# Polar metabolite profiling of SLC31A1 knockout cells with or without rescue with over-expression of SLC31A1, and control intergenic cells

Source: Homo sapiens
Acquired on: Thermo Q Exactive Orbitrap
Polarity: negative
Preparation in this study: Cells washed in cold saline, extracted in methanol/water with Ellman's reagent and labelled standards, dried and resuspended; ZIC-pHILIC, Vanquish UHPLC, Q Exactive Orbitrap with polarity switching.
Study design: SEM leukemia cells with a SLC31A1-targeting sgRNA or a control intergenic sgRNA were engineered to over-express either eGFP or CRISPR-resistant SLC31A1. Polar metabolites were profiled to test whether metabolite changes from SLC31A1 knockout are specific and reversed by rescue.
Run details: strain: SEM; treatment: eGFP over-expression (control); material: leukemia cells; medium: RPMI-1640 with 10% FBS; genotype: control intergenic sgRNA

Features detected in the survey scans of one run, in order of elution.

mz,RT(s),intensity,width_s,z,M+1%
422.041,539,2.1e6,6,1,20
279.053,539,1.8e6,3,-,-
260.993,539,1.7e6,3,1,9
139.023,539,1.6e6,13,-,-
137.892,539,1.5e6,6,-,-
367.069,539,1.2e6,12,-,-
199.036,539,1.2e6,10,-,-
274.038,539,1.2e6,9,-,-
190.040,539,1.2e6,16,-,-
276.988,539,1.1e6,3,-,-
264.041,539,1.1e6,4,-,-
291.053,539,1.1e6,6,-,-
259.985,539,1.0e6,4,-,-
333.077,539,8.5e5,19,-,-
196.025,539,8.4e5,6,-,-
325.059,539,7.8e5,5,-,-
341.037,539,7.5e5,5,-,-
443.048,539,7.3e5,12,-,-
359.047,539,7.2e5,5,-,-
383.064,539,7.1e5,12,1,26
318.988,539,6.8e5,4,-,-
224.997,539,6.7e5,12,-,-
193.035,539,6.6e5,13,-,-
345.068,539,5.7e5,6,-,-
512.993,540,2.7e6,5,1,18
422.145,540,8.3e5,7,1,11
201.802,540,2.3e6,14,-,-
193.816,540,8.3e5,10,-,-
331.089,540,7.7e5,10,-,-
373.045,540,6.6e5,8,-,-
353.069,542,2.7e6,5,1,9
171.006,542,2.7e6,10,-,-
222.999,542,1.8e6,6,-,-
318.097,542,1.2e6,10,-,-
256.096,542,9.6e5,7,-,-
92.048,542,7.3e5,13,-,-
84.009,542,6.3e5,41,-,-
88.040,544,3.2e6,11,-,-
349.039,544,7.4e5,10,-,-
187.022,544,7.3e5,10,-,-
